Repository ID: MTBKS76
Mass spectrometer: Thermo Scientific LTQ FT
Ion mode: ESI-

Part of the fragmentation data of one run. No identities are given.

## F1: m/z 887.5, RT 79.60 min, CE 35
m/z	347.7	353.7	393.2	417.3	641.7	643.9	649.3	732.0	772.6	801.5	818.3	831.5	832.6	833.5	834.4	839.3	840.6	841.4	842.4	844.5	852.4	868.1
intensity	0.203	0.074	0.076	0.082	0.123	0.091	0.362	0.079	0.090	0.102	0.247	0.464	0.313	0.141	0.082	1.000	0.222	0.091	0.242	0.148	0.095	0.169

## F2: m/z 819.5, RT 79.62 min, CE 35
m/z	277.2	495.1	513.1	772.9
intensity	1.000	0.021	0.224	0.642

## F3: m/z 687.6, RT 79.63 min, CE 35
m/z	253.1	255.2	281.2	641.5	642.4
intensity	0.095	0.034	0.023	1.000	0.035

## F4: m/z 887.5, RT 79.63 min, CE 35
m/z	347.9	601.3	646.3	647.0	649.5	728.0	749.0	751.9	817.3	818.3	819.2	826.6	831.5	832.7	834.1	836.7	839.3	840.3	841.3	841.9	851.7	868.8
intensity	0.377	0.199	0.138	0.192	0.499	0.136	0.189	0.171	0.343	0.398	0.357	0.171	0.935	0.930	0.296	0.183	0.933	1.000	0.693	0.158	0.158	0.225

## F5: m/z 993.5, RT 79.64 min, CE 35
m/z	305.3	348.0	348.9	349.9	531.0	580.2	689.0	743.2	757.1	846.5	856.5	874.7	901.2	923.1	924.6	925.5	926.4	936.1	944.8	946.1	964.1	972.1
intensity	0.100	1.000	0.879	0.239	0.077	0.153	0.103	0.081	0.109	0.158	0.130	0.084	0.076	0.523	0.296	0.280	0.128	0.104	0.106	0.103	0.093	0.078

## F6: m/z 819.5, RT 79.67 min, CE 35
m/z	277.2	513.0	772.9
intensity	1.000	0.233	0.697

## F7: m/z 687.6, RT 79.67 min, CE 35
m/z	253.2	255.2	281.3	641.5
intensity	0.097	0.028	0.028	1.000

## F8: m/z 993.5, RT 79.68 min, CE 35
m/z	304.0	347.9	348.9	430.1	477.8	747.4	749.4	806.8	829.2	854.8	917.1	923.1	924.3	925.2	926.2	937.4	945.3	946.3	947.1	972.1	972.8	991.4
intensity	0.113	1.000	0.355	0.054	0.064	0.074	0.169	0.082	0.055	0.082	0.094	0.373	0.384	0.298	0.079	0.064	0.413	0.205	0.099	0.072	0.095	0.060

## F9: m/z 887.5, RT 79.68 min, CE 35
m/z	348.0	551.8	635.2	649.3	750.1	750.8	756.9	803.1	817.2	818.0	819.2	831.4	832.5	833.5	835.1	839.2	840.5	841.3	842.1	849.3	867.1	868.6
intensity	0.220	0.108	0.128	0.737	0.104	0.135	0.122	0.131	0.358	0.184	0.115	0.433	0.627	0.225	0.137	1.000	0.423	0.491	0.104	0.119	0.261	0.112

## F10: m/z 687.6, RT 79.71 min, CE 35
m/z	253.2	255.3	281.3	641.5
intensity	0.091	0.032	0.024	1.000

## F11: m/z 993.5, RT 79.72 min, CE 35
m/z	304.0	347.8	348.9	350.0	746.2	844.1	876.9	908.4	923.4	924.4	925.5	926.2	932.8	934.3	945.1	945.8	947.2	955.2	956.4	972.5	974.7	991.3
intensity	0.217	1.000	0.472	0.076	0.094	0.081	0.134	0.100	0.210	0.164	0.278	0.136	0.098	0.102	0.266	0.099	0.175	0.098	0.096	0.143	0.163	0.101

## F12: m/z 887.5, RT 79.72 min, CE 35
m/z	347.8	603.2	645.3	646.3	649.3	666.7	702.0	750.2	756.1	780.9	817.5	819.4	826.0	831.6	832.7	833.6	839.2	840.0	841.2	842.1	843.2	867.2
intensity	0.227	0.165	0.181	0.309	0.280	0.151	0.168	0.160	0.204	0.283	0.475	0.377	0.266	1.000	0.388	0.399	0.878	0.393	0.575	0.254	0.257	0.141

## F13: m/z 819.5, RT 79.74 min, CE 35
m/z	277.1	512.9	773.0
intensity	1.000	0.208	0.687

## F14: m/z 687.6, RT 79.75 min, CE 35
m/z	253.2	255.3	281.2	641.5	642.6
intensity	0.086	0.033	0.021	1.000	0.030

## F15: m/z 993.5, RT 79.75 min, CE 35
m/z	304.0	347.7	348.7	350.0	523.3	768.1	770.9	889.8	903.2	904.9	907.2	923.3	924.3	925.4	926.4	927.2	945.1	945.8	946.6	948.4	973.2	976.6
intensity	0.448	1.000	0.767	0.136	0.108	0.152	0.097	0.117	0.132	0.173	0.171	0.607	0.908	0.505	0.196	0.250	0.495	0.262	0.100	0.102	0.245	0.140

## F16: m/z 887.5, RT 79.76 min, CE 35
m/z	304.1	348.0	603.1	617.5	647.3	649.4	663.5	668.4	749.7	751.3	817.6	818.4	829.6	831.5	832.7	833.9	835.3	839.4	840.4	841.5	842.5	869.3
intensity	0.149	0.419	0.157	0.134	0.163	0.886	0.112	0.119	0.172	0.249	0.400	0.236	0.207	0.864	0.400	0.254	0.168	1.000	0.408	0.405	0.503	0.249

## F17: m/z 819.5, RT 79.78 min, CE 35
m/z	277.2	513.0	772.9
intensity	1.000	0.227	0.690

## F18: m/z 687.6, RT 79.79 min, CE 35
m/z	253.2	255.2	281.1	641.5	642.5
intensity	0.095	0.036	0.022	1.000	0.020

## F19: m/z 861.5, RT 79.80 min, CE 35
m/z	473.7	578.2	581.3	605.1	624.1	658.0	724.7	725.8	740.0	774.8	775.7	791.4	792.5	793.6	814.2	815.4	816.3	829.2	842.0	844.4	845.3	859.6
intensity	0.039	0.066	0.048	0.042	0.042	0.057	0.046	0.092	0.040	0.156	0.054	0.114	0.043	0.098	1.000	0.267	0.088	0.043	0.129	0.078	0.040	0.052

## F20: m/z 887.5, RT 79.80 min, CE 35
m/z	347.9	601.2	649.2	650.2	665.3	668.3	749.1	750.4	796.0	813.3	817.4	818.0	831.7	832.7	833.9	838.8	839.7	840.8	841.4	842.5	849.3	876.3
intensity	0.447	0.171	1.000	0.159	0.331	0.179	0.297	0.130	0.196	0.142	0.378	0.279	0.715	0.225	0.308	0.349	0.655	0.151	0.520	0.130	0.142	0.193

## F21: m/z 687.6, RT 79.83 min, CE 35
m/z	253.2	255.3	641.5
intensity	0.094	0.036	1.000

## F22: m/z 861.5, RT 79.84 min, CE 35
m/z	321.8	343.2	401.0	549.7	585.8	593.2	621.4	642.7	724.4	725.9	776.4	791.4	793.0	794.1	813.2	814.3	815.4	816.1	817.4	823.3	843.3	845.1
intensity	0.075	0.100	0.086	0.075	0.063	0.055	0.063	0.073	0.072	0.078	0.230	0.125	0.073	0.058	0.190	1.000	0.376	0.095	0.075	0.056	0.290	0.059

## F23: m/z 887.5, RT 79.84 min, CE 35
m/z	347.7	645.1	646.3	649.5	668.6	749.2	750.2	757.3	817.4	818.5	819.5	831.5	832.5	839.1	840.1	841.1	841.8	842.7	843.5	867.0	868.1	869.7
intensity	0.177	0.163	0.387	0.513	0.249	0.167	0.239	0.185	0.442	0.275	0.219	0.862	0.240	1.000	0.144	0.362	0.301	0.142	0.150	0.343	0.283	0.192

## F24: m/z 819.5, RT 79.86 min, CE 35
m/z	277.1	512.9	772.5	773.1
intensity	1.000	0.244	0.098	0.623

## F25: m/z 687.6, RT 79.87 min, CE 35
m/z	253.3	255.3	281.2	641.5	642.5
intensity	0.101	0.025	0.021	1.000	0.031

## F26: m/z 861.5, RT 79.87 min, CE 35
m/z	424.9	524.2	540.4	580.4	622.5	633.3	674.3	683.3	706.7	707.7	725.4	757.4	766.5	784.3	790.9	793.5	801.6	812.9	814.3	815.5	841.5	847.7
intensity	0.048	0.084	0.041	0.063	0.049	0.067	0.044	0.053	0.068	0.073	0.066	0.044	0.076	0.040	0.049	0.038	0.043	0.041	1.000	0.209	0.065	0.039

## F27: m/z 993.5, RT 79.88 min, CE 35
m/z	304.0	347.8	348.9	350.2	681.5	753.8	903.6	904.3	905.1	907.2	914.1	923.3	924.2	925.2	926.3	944.6	945.3	946.1	947.2	973.4	976.3	991.6
intensity	0.184	1.000	0.436	0.096	0.111	0.074	0.082	0.150	0.086	0.109	0.099	0.320	0.484	0.473	0.198	0.224	0.255	0.224	0.108	0.285	0.099	0.129

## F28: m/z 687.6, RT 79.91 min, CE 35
m/z	253.2	255.3	281.2	452.3	641.5
intensity	0.087	0.030	0.025	0.020	1.000

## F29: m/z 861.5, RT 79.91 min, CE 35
m/z	323.4	463.0	626.3	706.7	716.3	717.6	725.7	731.2	769.5	788.0	791.4	792.7	793.5	804.2	813.3	814.3	815.5	816.3	842.5	845.0	845.6	846.3
intensity	0.036	0.034	0.041	0.110	0.038	0.055	0.083	0.033	0.053	0.050	0.140	0.064	0.067	0.080	0.266	1.000	0.413	0.118	0.201	0.072	0.050	0.055

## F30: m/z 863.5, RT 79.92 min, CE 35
m/z	527.7	577.4	590.2	622.2	624.5	708.9	725.6	726.8	727.6	764.5	772.8	793.6	795.3	796.4	804.7	815.4	816.5	817.7	843.0	844.0	845.4	848.8
intensity	0.055	0.043	0.054	0.089	0.050	0.063	0.276	0.080	0.074	0.103	0.058	0.082	0.180	0.054	0.055	1.000	0.503	0.163	0.087	0.291	0.089	0.081

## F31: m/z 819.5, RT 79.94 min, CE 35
m/z	277.1	513.0	772.3	772.9
intensity	1.000	0.229	0.056	0.614

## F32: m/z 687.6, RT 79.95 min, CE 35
m/z	253.2	255.3	281.3	452.2	641.5	642.6
intensity	0.083	0.035	0.023	0.021	1.000	0.088

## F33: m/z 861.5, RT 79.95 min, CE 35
m/z	525.2	550.6	598.8	599.9	608.5	621.2	668.2	706.8	730.5	791.4	792.3	792.9	793.6	813.1	814.3	815.3	816.5	825.6	841.5	843.4	845.2	861.5
intensity	0.048	0.054	0.050	0.040	0.041	0.180	0.047	0.059	0.046	0.183	0.069	0.047	0.145	0.262	1.000	0.352	0.122	0.058	0.051	0.159	0.042	0.066

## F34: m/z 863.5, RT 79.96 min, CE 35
m/z	461.5	505.8	583.0	621.9	679.8	708.8	717.4	725.6	726.6	793.5	794.4	795.5	796.4	803.4	815.5	816.6	818.0	843.5	844.5	845.2	846.2	848.2
intensity	0.055	0.051	0.051	0.061	0.064	0.057	0.108	0.382	0.079	0.139	0.111	0.086	0.057	0.078	1.000	0.616	0.155	0.315	0.187	0.201	0.065	0.057

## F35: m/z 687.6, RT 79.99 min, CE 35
m/z	253.1	255.2	281.2	452.3	641.5	642.6
intensity	0.092	0.029	0.027	0.023	1.000	0.041

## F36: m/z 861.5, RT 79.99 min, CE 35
m/z	465.6	488.0	528.2	603.3	633.4	706.9	723.7	724.6	764.3	767.5	791.4	792.3	799.3	800.1	813.4	814.4	815.4	826.1	840.5	841.5	842.6	845.4
intensity	0.039	0.056	0.041	0.041	0.069	0.109	0.061	0.064	0.045	0.090	0.082	0.090	0.103	0.059	0.060	1.000	0.393	0.046	0.042	0.135	0.126	0.085

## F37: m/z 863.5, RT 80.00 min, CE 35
m/z	624.2	714.6	717.0	725.3	726.4	727.4	758.7	767.4	791.3	793.4	794.8	795.8	808.8	815.5	816.4	818.0	825.8	844.3	845.5	847.1	848.1	861.7
intensity	0.121	0.054	0.081	0.196	0.112	0.147	0.067	0.113	0.076	0.174	0.155	0.106	0.069	1.000	0.177	0.201	0.057	0.204	0.124	0.073	0.126	0.066

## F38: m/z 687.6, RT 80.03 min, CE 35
m/z	253.1	255.4	281.2	539.9	540.9	640.0	641.4	642.3	643.4	644.5	650.4
intensity	0.105	0.021	0.040	0.023	0.039	0.045	1.000	0.923	0.136	0.030	0.022

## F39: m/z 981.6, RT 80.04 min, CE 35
m/z	657.0	675.0	933.1	935.0
intensity	0.073	0.021	0.027	1.000

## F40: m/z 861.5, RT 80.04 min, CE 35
m/z	639.4	675.1	675.8	677.3	765.2	768.2	770.5	779.1	792.3	799.1	801.2	802.2	803.1	804.2	805.2	814.1	815.2	816.0	816.8	818.0	845.7	861.6
intensity	0.156	0.225	0.124	0.153	0.295	0.346	0.165	0.144	0.172	0.164	1.000	0.523	0.617	0.186	0.197	0.543	0.660	0.385	0.542	0.135	0.276	0.270

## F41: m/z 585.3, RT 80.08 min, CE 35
m/z	235.1	349.1	367.1	368.2	409.1	410.1	421.2	538.9	539.8	540.8	541.9	556.5
intensity	0.069	0.051	1.000	0.161	0.218	0.063	0.061	0.229	0.076	0.197	0.100	0.043

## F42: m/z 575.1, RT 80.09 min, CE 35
m/z	486.8	501.0	502.1	519.0	529.0	530.2	531.0	532.0
intensity	0.021	0.110	0.031	0.067	0.144	0.130	1.000	0.348

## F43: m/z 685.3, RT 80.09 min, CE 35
m/z	538.8	540.8	638.6	639.3	640.3	641.2	642.2	647.2	648.3	649.2
intensity	0.079	0.041	0.046	0.130	0.088	1.000	0.364	0.126	0.061	0.062

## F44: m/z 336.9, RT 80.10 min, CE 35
m/z	146.9	189.9	190.8	191.9	262.8	290.7	291.9	292.7	293.9
intensity	0.107	0.068	1.000	0.058	0.071	0.024	0.149	0.675	0.113

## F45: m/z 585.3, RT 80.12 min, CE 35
m/z	215.1	235.1	349.2	367.1	368.2	409.1	410.2	421.1	507.0	521.0	539.1	540.3	540.9	541.9	542.8	556.2
intensity	0.033	0.104	0.068	1.000	0.176	0.259	0.074	0.034	0.022	0.021	0.188	0.122	0.135	0.070	0.026	0.021

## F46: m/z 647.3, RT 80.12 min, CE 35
m/z	297.0	341.0	427.0	429.1	430.1	431.2	602.9	603.9
intensity	0.070	0.076	0.049	1.000	0.194	0.028	0.028	0.021

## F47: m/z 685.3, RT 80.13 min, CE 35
m/z	538.8	539.8	540.8	638.7	639.3	641.1	642.2	647.2	648.2	649.2	650.2
intensity	0.096	0.028	0.038	0.044	0.099	1.000	0.362	0.215	0.085	0.098	0.024

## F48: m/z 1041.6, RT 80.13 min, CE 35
m/z	545.3	587.4	631.2	824.3	857.2	894.1	894.9	895.9	993.3	994.9	996.1	996.9	997.6	1009.0	1011.9	1018.6	1019.3	1021.5	1023.4	1024.3	1026.8
intensity	0.033	0.041	1.000	0.024	0.964	0.053	0.122	0.046	0.081	0.136	0.066	0.049	0.034	0.020	0.036	0.032	0.031	0.098	0.029	0.078	0.028

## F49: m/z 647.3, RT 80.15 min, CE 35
m/z	297.0	341.0	427.1	429.1	430.1	431.2	603.0
intensity	0.064	0.073	0.052	1.000	0.182	0.029	0.034

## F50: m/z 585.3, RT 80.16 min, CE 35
m/z	215.1	235.1	334.7	349.3	367.1	368.2	409.1	410.2	421.1	459.2	517.0	521.3	539.0	539.7	540.8	541.7
intensity	0.025	0.125	0.023	0.066	1.000	0.192	0.213	0.058	0.033	0.026	0.023	0.024	0.078	0.064	0.165	0.077

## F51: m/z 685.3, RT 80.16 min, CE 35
m/z	538.7	539.8	540.8	639.1	640.6	641.2	642.3	647.2	648.2	649.1	650.1
intensity	0.109	0.035	0.048	0.181	0.140	1.000	0.411	0.265	0.096	0.110	0.036

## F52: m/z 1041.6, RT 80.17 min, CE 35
m/z	404.1	452.3	545.1	587.3	631.3	856.7	857.3	893.6	894.8	895.8	925.1	942.4	965.8	993.3	994.1	994.8	995.5	996.3	997.3	998.5	1022.9	1025.2
intensity	0.023	0.022	0.038	0.036	0.945	0.074	1.000	0.029	0.088	0.047	0.026	0.047	0.030	0.061	0.038	0.057	0.041	0.064	0.027	0.022	0.034	0.073

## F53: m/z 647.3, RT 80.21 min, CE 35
m/z	297.1	341.0	427.1	429.0	430.1	431.2	603.0
intensity	0.056	0.078	0.055	1.000	0.193	0.025	0.029

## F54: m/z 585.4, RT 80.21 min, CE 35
m/z	215.1	217.1	235.2	349.2	367.1	368.2	409.2	410.3	421.2	521.2	526.8	539.0	539.9	540.8	541.8	542.7
intensity	0.032	0.024	0.086	0.052	1.000	0.196	0.203	0.033	0.034	0.036	0.022	0.046	0.079	0.154	0.038	0.030

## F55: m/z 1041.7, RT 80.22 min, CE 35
m/z	545.2	631.2	647.9	688.9	821.7	823.1	857.4	887.2	893.8	894.6	897.5	951.1	983.6	994.0	995.3	996.4	997.9	1009.9	1012.6	1017.4
intensity	0.080	1.000	0.024	0.024	0.023	0.024	0.953	0.039	0.028	0.029	0.042	0.061	0.023	0.053	0.033	0.055	0.021	0.027	0.023	0.048

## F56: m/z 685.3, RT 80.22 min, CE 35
m/z	538.8	539.8	540.8	638.6	639.2	640.6	641.2	642.2	647.1	648.2	649.2	650.3
intensity	0.112	0.039	0.055	0.023	0.105	0.111	1.000	0.425	0.273	0.106	0.129	0.023

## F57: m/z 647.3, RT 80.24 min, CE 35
m/z	297.0	341.1	427.0	429.0	430.1	431.1	603.1
intensity	0.076	0.065	0.057	1.000	0.190	0.043	0.021

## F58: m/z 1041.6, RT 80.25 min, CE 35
m/z	545.3	587.2	631.2	857.3	894.9	895.8	972.7	993.4	994.5	995.4	996.1	1023.4	1025.0
intensity	0.052	0.038	0.985	1.000	0.041	0.021	0.021	0.044	0.046	0.034	0.037	0.089	0.024

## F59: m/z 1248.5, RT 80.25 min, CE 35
m/z	916.5	918.5	1024.6	1025.7	1026.7	1091.7	1099.0	1177.4	1183.0	1189.7	1192.9	1199.7	1200.9	1202.1	1203.2	1204.1	1205.0	1212.6	1220.2	1221.7	1229.2	1232.2
intensity	0.304	0.197	0.282	0.889	0.391	0.238	0.274	0.187	0.180	0.177	0.197	0.995	0.796	1.000	0.434	0.271	0.432	0.199	0.260	0.233	0.594	0.183

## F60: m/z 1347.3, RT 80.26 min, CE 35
m/z	741.7	1043.9	1110.1	1124.5	1129.1	1170.1	1192.2	1194.3	1198.4	1253.9	1264.6	1278.7	1298.6	1299.4	1300.5	1302.8	1304.7	1305.6	1314.8	1319.9	1326.3	1326.9
intensity	0.091	0.086	0.129	0.072	0.095	0.110	0.101	0.079	0.088	0.106	0.185	0.082	0.283	0.225	0.312	0.085	0.603	0.094	0.070	0.129	1.000	0.244
